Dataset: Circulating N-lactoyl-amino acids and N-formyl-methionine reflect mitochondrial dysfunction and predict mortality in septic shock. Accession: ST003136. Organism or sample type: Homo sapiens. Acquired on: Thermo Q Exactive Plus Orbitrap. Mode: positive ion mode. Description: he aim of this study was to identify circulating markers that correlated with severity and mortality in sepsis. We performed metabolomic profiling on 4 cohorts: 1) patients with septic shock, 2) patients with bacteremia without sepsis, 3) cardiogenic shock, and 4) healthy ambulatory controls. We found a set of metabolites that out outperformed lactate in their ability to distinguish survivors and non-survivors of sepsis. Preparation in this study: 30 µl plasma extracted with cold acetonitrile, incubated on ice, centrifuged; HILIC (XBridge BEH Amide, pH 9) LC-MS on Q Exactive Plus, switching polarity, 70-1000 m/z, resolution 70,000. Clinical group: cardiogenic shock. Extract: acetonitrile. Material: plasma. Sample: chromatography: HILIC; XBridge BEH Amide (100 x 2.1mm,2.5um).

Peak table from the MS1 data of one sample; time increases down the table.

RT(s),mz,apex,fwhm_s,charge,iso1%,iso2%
677,142.948,5.0e5,86,-,-,-
677,75.055,3.8e5,211,1,3,-
677,220.925,2.3e5,189,-,-,-
677,262.907,6.2e4,157,-,-,-
677,158.922,5.5e4,180,-,-,-
677,300.892,5.1e4,161,-,-,-
677,154.061,3.6e4,190,-,-,-
677,340.884,3.6e4,127,-,-,-
677,124.937,2.9e4,185,-,-,-
689,139.050,3.2e4,7,-,-,-
695,298.903,4.7e4,144,-,-,-
703,128.953,5.2e5,17,-,-,-
703,139.050,3.7e4,34,-,-,-
716,114.066,8.1e4,7,-,-,-
717,276.921,3.8e4,131,-,-,-
721,128.953,4.3e5,17,-,-,-
726,347.017,2.2e5,187,1,12,-
730,155.974,3.5e5,24,-,-,-
734,114.066,8.7e4,20,-,-,-
737,128.953,3.7e5,8,-,-,-
737,215.016,1.5e5,160,-,-,-
737,89.035,8.9e4,486,-,-,-
740,155.974,4.1e5,8,-,-,-
749,128.953,3.1e5,8,-,-,-
752,127.075,3.1e4,20,-,-,-
753,128.953,3.0e5,8,-,-,-
761,127.075,3.0e4,18,-,-,-
769,155.974,7.8e5,28,-,-,-
775,114.066,8.3e4,11,-,-,-
775,127.075,3.4e4,9,-,-,-
782,114.066,8.3e4,5,-,-,-
783,256.888,2.8e4,57,-,-,-
785,84.044,4.3e5,127,-,-,-
785,278.954,1.1e5,96,-,-,-
785,234.906,5.6e4,99,-,-,-
790,127.075,4.1e4,13,-,-,-
790,85.048,3.3e4,126,-,-,-
790,360.957,2.8e4,67,-,-,-
795,118.068,4.3e4,486,-,-,-
798,210.988,5.3e4,77,-,-,-
798,127.075,4.4e4,9,-,-,-
798,304.248,4.1e4,281,-,-,-
798,286.968,3.8e4,112,-,-,-
799,130.059,2.7e4,223,-,-,-
800,196.951,1.1e5,76,-,-,-
800,203.053,6.5e4,105,-,-,-
800,146.118,5.1e4,371,-,-,-
800,209.073,3.3e4,87,-,-,-
800,193.930,3.0e4,100,-,-,-
806,127.075,3.9e4,7,-,-,-
807,122.060,1.0e5,133,-,-,-
807,81.070,5.3e4,120,-,-,-
807,146.081,3.8e4,273,-,-,-
808,85.040,5.9e4,470,-,-,-
810,106.068,5.2e4,110,-,-,-
810,113.964,4.6e4,78,-,-,-
810,111.984,4.6e4,71,-,-,-
811,144.066,6.2e4,162,-,-,-
811,85.028,3.9e4,92,-,-,-
811,107.070,3.7e4,139,-,-,-
812,214.089,2.6e5,101,-,-,-
812,135.080,1.9e5,129,-,-,-
812,198.943,1.0e5,126,-,-,-
812,224.965,8.4e4,70,-,-,-
812,99.044,4.6e4,105,-,-,-
812,125.060,2.7e4,109,-,-,-
813,104.071,3.1e5,498,-,-,-
813,195.088,1.3e5,186,-,-,-
813,111.080,2.7e4,110,-,-,-
815,274.932,1.1e5,81,-,-,-
815,126.055,9.6e4,143,-,-,-
815,139.050,4.9e4,175,-,-,-
815,253.951,3.9e4,72,-,-,-
815,173.075,3.2e4,457,-,-,-
816,88.058,2.2e5,130,-,-,-
816,119.086,1.9e5,134,-,-,-
816,124.039,1.3e5,277,-,-,-
816,290.905,7.5e4,74,-,-,-
816,103.050,5.5e4,109,-,-,-
816,76.039,4.8e4,92,-,-,-
816,112.039,3.5e4,126,-,-,-
816,132.075,3.2e4,104,-,-,-
817,118.050,7.9e4,108,-,-,-
817,79.021,5.8e4,143,-,-,-
817,288.196,3.7e4,105,-,-,-
817,210.061,3.2e4,75,-,-,-
817,200.997,2.9e4,173,-,-,-
819,239.106,3.5e4,84,-,-,-
819,114.947,2.8e4,75,-,-,-
820,115.075,3.7e4,84,-,-,-
821,84.044,5.1e5,75,-,-,-
821,90.091,1.9e5,252,-,-,-
821,501.198,5.2e4,112,-,-,-
821,100.051,4.2e4,112,-,-,-
823,176.961,1.2e5,129,-,-,-
823,136.076,1.1e5,166,-,-,-
823,132.066,8.8e4,117,-,-,-
823,108.044,6.4e4,165,-,-,-
823,188.092,4.1e4,380,-,-,-
824,121.966,3.9e4,83,-,-,-
824,132.958,3.7e4,68,-,-,-
825,175.985,4.8e4,81,-,-,-
830,173.985,5.3e5,71,-,-,-
830,197.001,4.9e5,111,1,6,13
830,100.039,1.1e5,182,-,-,-
830,153.979,1.0e5,70,-,-,-
830,168.998,5.8e4,58,-,-,-
830,215.093,3.6e4,92,-,-,-
830,190.107,3.6e4,187,-,-,-
830,195.005,3.1e4,96,-,-,-
832,172.072,4.1e5,525,-,-,-
832,114.055,1.2e5,159,-,-,-
832,128.107,9.4e4,220,-,-,-
832,158.081,5.3e4,150,-,-,-
832,113.060,5.1e4,89,-,-,-
832,128.045,4.7e4,417,-,-,-
832,137.132,4.5e4,89,-,-,-
832,256.973,3.5e4,76,-,-,-
832,96.995,3.2e4,66,-,-,-
832,279.030,3.2e4,80,-,-,-
832,170.081,3.1e4,160,-,-,-
832,145.061,2.9e4,96,-,-,-
832,157.097,2.9e4,149,-,-,-
832,261.088,2.8e4,105,-,-,-
833,142.061,3.1e4,419,-,-,-
836,98.975,8.4e4,84,-,-,-
836,157.975,5.9e4,83,-,-,-
836,127.075,4.5e4,7,-,-,-
837,209.990,7.3e4,79,-,-,-
837,572.235,2.8e4,108,-,-,-
840,254.975,2.8e5,84,-,-,-
840,161.024,2.6e5,63,-,-,-
840,116.986,3.1e4,79,-,-,-
841,88.039,8.9e4,91,-,-,-
842,90.055,1.3e5,117,-,-,-
842,101.060,4.9e4,97,-,-,-
842,180.087,4.6e4,100,-,-,-
842,127.075,4.1e4,8,-,-,-
842,141.091,4.1e4,97,-,-,-
846,143.107,2.8e4,99,-,-,-
848,263.056,1.3e5,119,-,-,-
848,240.000,1.0e5,85,1,19,-
848,317.172,7.4e4,9,-,-,-
848,174.972,7.2e4,67,-,-,-
848,240.998,6.9e4,88,-,-,-
848,316.979,5.1e4,91,-,-,-
848,152.071,4.8e4,236,-,-,-
848,97.065,4.2e4,122,-,-,-
848,143.070,3.8e4,83,-,-,-
848,158.012,3.4e4,85,-,-,-
848,139.075,3.2e4,124,-,-,-
849,318.938,1.8e5,18,1,18,9
849,281.048,1.8e5,106,-,-,-
849,189.058,1.6e5,51,-,-,-
849,313.983,1.5e5,29,1,15,11
849,295.190,1.2e5,7,-,-,-
849,430.161,1.1e5,131,-,-,-
849,165.021,9.7e4,50,-,-,-
849,199.009,9.5e4,67,-,-,-
849,263.038,7.6e4,94,-,-,-
849,259.061,6.9e4,73,-,-,-
849,140.002,6.2e4,125,-,-,-
849,330.098,5.9e4,108,-,-,-
849,250.988,5.9e4,13,-,-,-
849,297.022,4.9e4,101,-,-,-
849,333.146,4.6e4,8,-,-,-
849,457.161,4.3e4,62,-,-,-
849,312.987,3.6e4,22,-,-,-
849,84.056,3.3e4,114,-,-,-
850,229.050,3.8e5,30,1,5,-
850,231.066,2.8e5,52,1,7,-
850,191.073,1.7e5,60,1,8,-
850,159.113,1.4e5,281,-,-,-
850,243.134,8.3e4,83,-,-,-
850,261.076,6.8e4,105,-,-,-
850,167.037,6.3e4,20,-,-,-
850,127.075,5.1e4,12,-,-,-
850,247.040,5.1e4,50,-,-,-
850,245.024,4.6e4,52,-,-,-
850,317.942,4.3e4,20,-,-,-
850,226.107,3.6e4,29,-,-,-
850,155.081,3.3e4,166,-,-,-
850,154.061,3.3e4,60,-,-,-
850,528.198,3.1e4,30,-,-,-
850,334.912,3.1e4,22,-,-,-
851,194.118,3.3e5,13,1,11,-
851,293.098,1.3e5,20,-,-,-
851,235.092,1.1e5,25,-,-,-
851,134.118,9.7e4,18,-,-,-
851,334.137,6.3e4,12,-,-,-
851,95.086,5.5e4,113,-,-,-
851,223.045,4.4e4,94,-,-,-
851,197.988,4.2e4,29,-,-,-
851,138.055,3.6e4,228,-,-,-
851,271.227,3.5e4,5,-,-,-
851,154.086,2.9e4,131,-,-,-
853,315.080,5.1e5,18,1,14,-
853,172.097,7.8e4,84,-,-,-
853,288.004,5.9e4,49,-,-,-
854,217.107,1.0e5,30,-,-,-
854,172.133,1.0e5,10,-,-,-
854,185.081,6.4e4,13,-,-,-
854,299.258,5.4e4,5,-,-,-
854,109.101,5.3e4,37,-,-,-
854,155.107,4.4e4,20,-,-,-
854,139.061,2.8e4,72,-,-,-
855,137.071,6.3e4,37,-,-,-
855,108.056,5.4e4,16,-,-,-
855,223.063,4.9e4,14,-,-,-
855,192.088,3.8e4,20,-,-,-
855,186.149,3.8e4,9,-,-,-
855,234.134,2.8e4,18,-,-,-
857,339.264,1.6e5,7,1,18,-
857,122.071,1.4e5,18,-,-,-
857,316.188,9.8e4,8,1,20,-
857,329.005,9.7e4,10,-,-,-
857,200.164,5.8e4,8,-,-,-
857,220.133,4.3e4,8,-,-,-
857,98.984,3.7e4,9,-,-,-
857,332.162,3.1e4,7,-,-,-
857,331.002,3.0e4,9,-,-,-
857,161.082,2.9e4,34,-,-,-
858,120.056,2.0e5,20,-,-,-
858,327.008,1.1e5,10,-,-,-
858,214.180,6.9e4,9,-,-,-
858,199.169,5.6e4,225,-,-,-
858,143.118,5.3e4,16,-,-,-
858,149.082,5.3e4,20,-,-,-
858,173.082,5.2e4,12,-,-,-
858,399.250,5.1e4,8,-,-,-
858,135.066,4.1e4,20,-,-,-
858,294.206,3.9e4,8,-,-,-
858,163.075,3.7e4,10,-,-,-
858,159.067,3.0e4,13,-,-,-
858,227.175,2.8e4,22,-,-,-
859,228.196,1.7e5,8,1,14,-
859,174.077,7.3e4,12,-,-,-
859,177.055,3.3e4,10,-,-,-
859,163.098,2.9e4,12,-,-,-
861,91.054,1.6e5,47,1,7,-
861,279.159,1.5e5,10,1,18,-
861,415.211,9.2e4,8,1,25,-
861,432.238,6.8e4,9,-,-,-
861,258.243,5.7e4,9,-,-,-
861,158.154,5.1e4,18,-,-,-
861,473.264,4.2e4,8,-,-,-
861,460.269,3.5e4,7,-,-,-
861,111.117,3.1e4,250,-,-,-
861,146.071,2.8e4,12,-,-,-
861,138.091,2.7e4,16,-,-,-
862,290.269,6.3e5,8,1,16,-
862,149.023,3.7e5,13,1,10,-
862,313.143,3.7e5,12,1,20,-
862,205.086,1.1e5,13,-,-,-
862,262.238,9.6e4,8,-,-,-
862,134.071,9.1e4,16,-,-,-
862,288.253,8.3e4,9,-,-,-
862,358.201,6.2e4,8,-,-,-
862,228.232,5.1e4,10,-,-,-
862,179.118,3.4e4,12,-,-,-
862,148.087,3.1e4,26,-,-,-
862,127.075,3.1e4,17,-,-,-
862,353.266,2.8e4,7,-,-,-
862,332.048,2.7e4,46,-,-,-
863,256.263,7.3e4,8,1,18,-
863,282.279,5.8e4,9,-,-,-
863,318.300,5.5e4,8,-,-,-
863,409.200,5.1e4,50,-,-,-
863,554.176,3.1e4,8,-,-,-
863,309.986,3.0e4,42,-,-,-
865,312.147,2.8e4,46,-,-,-
866,758.569,5.8e4,9,-,-,-
867,125.107,1.1e5,9,-,-,-
867,782.569,3.7e4,9,1,65,-
867,198.185,3.5e4,14,-,-,-
867,217.083,3.1e4,17,-,-,-
869,331.045,2.3e5,42,-,-,-
869,142.123,1.0e5,21,-,-,-
869,258.279,9.8e4,11,-,-,-
869,353.027,9.0e4,39,-,-,-
869,144.927,8.4e4,34,-,-,-
869,265.111,4.5e4,46,-,-,-
869,172.170,4.1e4,9,-,-,-
869,184.170,2.9e4,9,-,-,-
870,122.096,6.1e5,9,1,9,-
872,128.953,2.6e5,34,-,-,-
872,274.274,8.3e4,8,-,-,-
872,382.200,6.1e4,51,1,19,-
872,218.936,4.0e4,46,-,-,-
872,156.138,4.0e4,18,-,-,-
872,242.973,3.5e4,59,-,-,-
872,165.051,3.4e4,28,-,-,-
874,246.243,1.9e5,7,1,16,-
874,278.903,5.3e4,55,-,-,-
874,302.939,3.7e4,50,-,-,-
874,361.020,3.7e4,38,-,-,-
878,339.038,1.0e5,41,1,14,-
878,139.123,8.4e4,9,-,-,-
878,218.211,3.9e4,8,-,-,-
878,382.877,3.8e4,63,-,-,-
879,216.099,3.7e4,13,-,-,-
880,304.899,4.6e4,68,-,-,-
880,311.163,3.2e4,51,-,-,-
882,304.300,1.7e5,9,1,22,-
882,348.326,1.1e5,8,1,22,-
882,346.310,9.3e4,8,1,21,-
882,375.098,5.1e4,66,-,-,-
882,219.174,4.1e4,7,-,-,-
882,337.049,3.2e4,37,-,-,-
882,318.059,2.9e4,50,-,-,-
883,332.331,4.4e4,13,-,-,-
884,230.248,2.9e5,7,1,16,-
884,242.284,3.9e4,7,-,-,-
886,396.916,8.4e4,50,-,-,-
886,270.279,4.6e4,8,-,-,-
886,214.032,3.5e4,52,-,-,-
886,228.269,2.8e4,7,-,-,-
887,224.095,9.8e4,50,-,-,-
887,315.067,8.1e4,33,1,16,-
887,391.960,7.9e4,42,1,24,-
887,400.887,5.6e4,59,-,-,-
887,272.295,4.6e4,7,-,-,-
888,317.056,2.6e5,51,-,-,-
888,202.216,1.3e5,8,-,-,-
888,338.163,5.5e4,52,-,-,-
888,278.106,5.0e4,68,-,-,-
888,174.185,3.4e4,13,-,-,-
889,266.105,7.7e4,81,1,13,-
889,364.142,6.9e4,60,1,16,-
889,408.180,6.1e4,56,-,-,-
889,355.011,3.8e4,66,-,-,-
889,324.147,3.7e4,80,-,-,-
889,127.075,3.0e4,45,-,-,-
889,186.058,2.7e4,72,-,-,-
891,359.124,2.3e5,68,-,-,-
891,337.142,2.1e5,67,1,14,-
891,386.124,9.8e4,68,-,-,-
891,289.071,9.0e4,85,-,-,-
891,288.087,7.3e4,49,-,-,-
891,310.131,5.1e4,80,-,-,-
891,302.982,4.5e4,55,-,-,-
891,346.131,4.4e4,57,-,-,-
891,290.105,3.7e4,67,-,-,-
891,308.116,3.6e4,55,-,-,-
891,188.958,3.3e4,49,-,-,-
891,210.074,3.2e4,34,-,-,-
891,205.170,3.2e4,14,-,-,-
891,303.087,2.9e4,84,-,-,-
891,474.893,2.8e4,33,-,-,-
891,315.087,2.8e4,37,-,-,-
892,360.985,7.8e4,57,1,21,-
892,155.070,7.2e4,91,-,-,-
892,275.094,6.7e4,66,-,-,-
892,280.121,3.1e4,66,-,-,-
892,293.105,2.8e4,62,-,-,-
892,190.957,2.8e4,49,-,-,-
895,191.154,1.3e5,16,-,-,-
895,329.030,3.3e4,45,-,-,-
896,89.079,6.8e4,212,-,-,-
896,199.180,4.5e4,76,-,-,-
896,248.095,3.3e4,50,-,-,-
896,277.071,3.0e4,76,-,-,-
897,165.139,7.4e4,9,-,-,-
897,312.155,4.4e4,54,-,-,-
897,360.127,3.7e4,67,-,-,-
897,402.098,2.7e4,68,-,-,-
899,100.112,3.9e5,43,-,-,-
901,177.139,1.6e5,12,1,11,-
901,185.165,3.3e4,7,-,-,-
903,137.107,2.3e5,13,1,7,-
904,118.086,5.7e5,12,-,-,-
904,120.081,2.1e5,13,1,10,-
904,322.910,7.6e4,67,1,16,-
904,181.028,4.8e4,20,-,-,-
904,338.884,3.4e4,57,-,-,-
905,74.096,6.2e5,439,-,-,-
905,118.123,5.7e5,423,1,7,-
905,144.982,2.4e5,134,-,-,-
905,146.980,1.0e5,79,-,-,-
905,518.900,4.2e4,42,-,-,-
905,139.050,2.8e4,20,-,-,-
906,265.116,4.8e4,37,-,-,-
906,101.115,3.6e4,41,-,-,-
906,346.946,3.3e4,60,-,-,-
908,136.112,4.0e4,9,-,-,-
912,513.945,3.8e4,41,1,32,-
912,349.017,3.3e4,60,-,-,-
912,75.100,3.2e4,326,-,-,-
916,700.627,7.1e4,21,1,53,-
922,80.948,5.4e4,67,-,-,-
924,758.569,2.1e5,16,1,50,-
924,230.140,6.1e4,20,-,-,-
924,107.967,5.8e4,26,-,-,-
924,876.801,3.9e4,16,-,-,-
924,787.603,3.2e4,16,1,29,-
924,806.568,2.9e4,16,1,67,-
924,139.087,2.7e4,135,-,-,-
924,368.425,2.7e4,17,-,-,-
925,782.569,1.4e5,15,1,48,-
925,784.584,7.9e4,15,1,44,-
925,808.584,3.4e4,15,1,55,-
925,192.138,2.9e4,12,-,-,-
